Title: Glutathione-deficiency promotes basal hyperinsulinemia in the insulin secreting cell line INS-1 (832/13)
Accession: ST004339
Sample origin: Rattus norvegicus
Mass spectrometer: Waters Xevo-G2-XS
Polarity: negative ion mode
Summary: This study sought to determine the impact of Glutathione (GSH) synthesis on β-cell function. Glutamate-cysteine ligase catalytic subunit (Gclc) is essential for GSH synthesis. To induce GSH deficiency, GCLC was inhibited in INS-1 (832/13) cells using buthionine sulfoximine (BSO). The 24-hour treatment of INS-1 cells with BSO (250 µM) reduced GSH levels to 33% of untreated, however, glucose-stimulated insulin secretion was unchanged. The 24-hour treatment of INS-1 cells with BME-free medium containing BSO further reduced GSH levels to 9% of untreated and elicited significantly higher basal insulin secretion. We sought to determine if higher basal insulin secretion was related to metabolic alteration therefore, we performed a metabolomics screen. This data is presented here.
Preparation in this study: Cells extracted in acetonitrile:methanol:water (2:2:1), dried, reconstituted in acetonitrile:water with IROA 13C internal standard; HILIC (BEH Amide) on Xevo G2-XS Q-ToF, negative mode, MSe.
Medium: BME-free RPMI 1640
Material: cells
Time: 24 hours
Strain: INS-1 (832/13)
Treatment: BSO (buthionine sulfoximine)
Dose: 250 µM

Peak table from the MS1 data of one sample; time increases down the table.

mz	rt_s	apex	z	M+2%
283.263	167	6.9e3	1	-
307.111	168	7.9e3	-	-
687.544	168	2.2e4	1	-
685.528	168	2.0e4	1	-
737.533	168	1.9e4	1	37
735.522	168	1.4e4	1	-
867.540	168	1.5e4	1	-
473.144	168	6.6e3	1	-
544.316	169	1.4e4	1	33
494.325	169	1.3e4	1	-
909.552	169	5.1e4	1	-
912.570	169	1.1e4	-	-
893.557	169	9.0e3	-	-
907.537	169	2.8e4	1	-
267.067	169	9.9e3	-	-
895.567	169	8.3e3	1	66
542.302	169	7.2e3	1	-
334.056	169	5.9e3	-	-
883.838	170	2.5e4	-	-
869.552	170	2.4e4	1	-
376.080	170	1.3e4	1	37
832.512	170	1.1e4	-	-
843.540	170	8.5e3	1	-
911.566	170	2.6e4	-	-
237.090	170	8.6e3	-	-
747.498	170	5.6e3	-	-
530.532	170	1.4e4	-	-
871.542	170	1.3e4	1	26
255.232	170	9.4e3	1	-
810.529	171	1.7e4	-	-
844.555	171	5.3e3	-	-
706.173	171	4.8e3	1	-
885.854	171	1.8e4	-	-
838.557	171	7.9e3	-	-
782.497	171	4.7e3	-	-
808.513	171	9.4e3	-	-
582.234	171	7.2e3	1	-
806.496	171	5.8e3	-	-
588.261	171	5.4e3	1	-
584.240	171	4.7e3	1	-
526.291	172	4.2e4	1	-
855.505	172	2.2e4	1	-
162.271	172	1.7e4	-	-
237.093	172	7.3e3	-	-
232.925	172	4.8e3	-	-
119.035	172	7.1e4	1	-
480.530	172	1.9e4	-	-
267.067	172	1.0e4	-	-
857.817	172	6.9e3	-	-
480.708	172	5.1e3	-	-
144.030	172	5.0e3	-	-
516.288	173	8.0e3	1	-
157.035	173	5.6e3	-	-
329.191	173	1.4e4	1	-
860.538	174	2.5e4	1	-
538.264	174	1.4e4	1	-
266.000	174	4.9e3	-	-
345.939	175	6.5e3	-	-
466.295	175	8.8e3	-	-
224.951	175	7.3e3	-	-
278.934	175	6.2e3	1	-
234.929	175	5.7e3	1	-
502.274	176	3.0e4	1	27
536.250	176	8.0e3	1	-
266.996	176	8.9e3	-	-
300.066	176	6.6e3	-	-
302.928	176	3.3e4	-	-
831.507	176	1.0e4	-	-
346.935	176	9.2e3	-	-
241.964	176	8.7e3	-	-
406.902	176	8.5e3	-	-
370.971	176	4.7e3	-	-
242.962	176	1.7e4	-	-
276.930	176	1.5e4	1	-
464.314	176	1.2e4	-	-
831.500	176	1.1e4	-	-
330.919	176	9.5e3	-	-
602.300	176	9.1e3	1	-
398.265	176	8.4e3	1	-
255.212	176	6.4e3	-	-
356.915	176	6.3e3	-	-
476.277	177	1.9e4	1	-
298.069	177	9.1e3	1	-
405.905	177	6.3e3	-	-
604.310	177	5.7e3	1	-
833.521	177	3.7e4	-	-
528.306	177	3.6e4	1	-
462.300	177	7.2e3	1	-
278.934	177	6.3e3	-	-
578.302	178	3.7e4	1	42
452.278	178	7.1e4	1	3
197.956	178	2.7e4	-	-
199.953	178	1.3e4	-	-
510.234	178	5.6e3	1	-
508.339	178	7.2e4	1	4
307.109	179	9.1e3	1	-
301.931	180	1.6e4	-	-
436.283	180	1.5e4	1	-
450.261	180	1.2e4	1	-
805.488	180	5.5e3	-	-
910.570	180	4.9e3	-	-
807.503	180	1.0e4	-	-
303.928	180	6.4e3	-	-
504.308	181	2.8e4	1	-
554.302	181	2.5e4	1	-
379.908	181	8.0e3	-	-
306.098	181	5.3e3	-	-
248.973	181	7.1e3	-	-
928.589	181	5.2e3	1	-
528.287	182	2.3e4	1	-
264.090	182	1.8e4	-	-
296.097	183	8.9e3	-	-
292.206	183	4.8e3	-	-
524.278	184	1.9e4	1	-
526.289	184	6.1e3	-	-
257.924	184	1.8e4	-	-
500.278	184	4.3e4	1	-
380.905	184	1.8e4	1	-
265.046	184	5.3e3	-	-
276.930	185	1.4e4	1	-
96.941	185	6.1e3	-	-
278.934	185	5.0e3	-	-
836.544	185	3.9e4	1	23
318.932	185	5.2e3	-	-
140.256	185	4.8e4	-	-
95.934	185	4.3e4	-	-
810.530	185	1.7e4	1	-
140.768	185	1.4e4	-	-
502.271	185	8.6e3	1	37
260.919	186	9.1e3	-	-
893.556	187	5.3e3	-	-
344.975	187	6.7e3	-	-
224.067	187	5.3e3	-	-
476.279	187	6.1e3	1	-
895.570	187	5.3e3	1	66
812.545	187	5.0e3	1	20
869.556	188	1.2e4	1	-
476.273	188	5.8e3	1	-
907.539	188	1.5e4	1	-
867.540	188	9.9e3	1	-
285.127	188	3.9e4	1	-
909.552	188	3.6e4	1	-
302.928	188	2.9e4	1	14
911.565	188	2.0e4	1	25
452.279	188	2.0e4	1	-
883.837	188	1.0e4	-	-
979.472	188	5.1e3	1	71
885.854	188	2.0e4	-	-
843.540	188	7.7e3	1	30
943.499	188	7.0e3	1	43
760.513	189	4.8e3	-	-
881.522	189	5.5e4	1	-
871.541	189	1.0e4	1	32
450.260	189	5.0e3	1	-
855.505	190	1.4e4	1	-
235.074	190	6.7e3	-	-
262.088	190	7.2e3	-	-
189.033	191	4.9e3	-	-
861.549	191	2.3e4	1	22
404.941	191	7.8e3	-	-
282.956	191	7.8e3	-	-
831.503	192	8.0e3	-	-
833.520	192	3.7e4	-	-
398.265	192	1.1e4	1	-
327.265	192	9.8e3	1	-
366.066	193	1.2e4	1	-
805.490	193	5.1e3	-	-
255.212	193	3.1e4	-	-
253.204	193	5.0e3	-	-
254.209	193	1.7e4	-	-
807.503	193	1.3e4	-	-
261.054	193	9.3e3	-	-
227.069	193	4.8e3	-	-
276.181	194	1.2e4	-	-
402.043	194	1.0e4	-	-
277.186	194	1.7e4	-	-
276.184	194	1.2e4	-	-
265.049	195	1.2e4	-	-
237.090	195	1.4e4	-	-
232.925	195	1.1e4	-	-
473.145	196	1.2e4	-	-
301.121	196	4.8e3	-	-
266.034	196	1.4e4	-	-
248.024	196	9.0e3	-	-
156.041	196	7.7e3	-	-
188.083	197	1.5e4	-	-
271.161	197	5.4e3	-	-
668.435	198	7.1e3	1	-
387.168	198	5.0e3	-	-
388.107	198	7.7e3	1	38
308.140	199	2.1e4	-	-
224.104	199	1.3e4	1	-
232.925	200	1.2e4	-	-
336.898	200	7.6e3	-	-
318.203	200	4.9e3	-	-
132.885	200	3.5e4	-	-
674.388	200	9.4e3	1	-
131.889	200	8.6e3	-	-
242.962	200	6.6e3	-	-
260.915	200	6.5e3	-	-
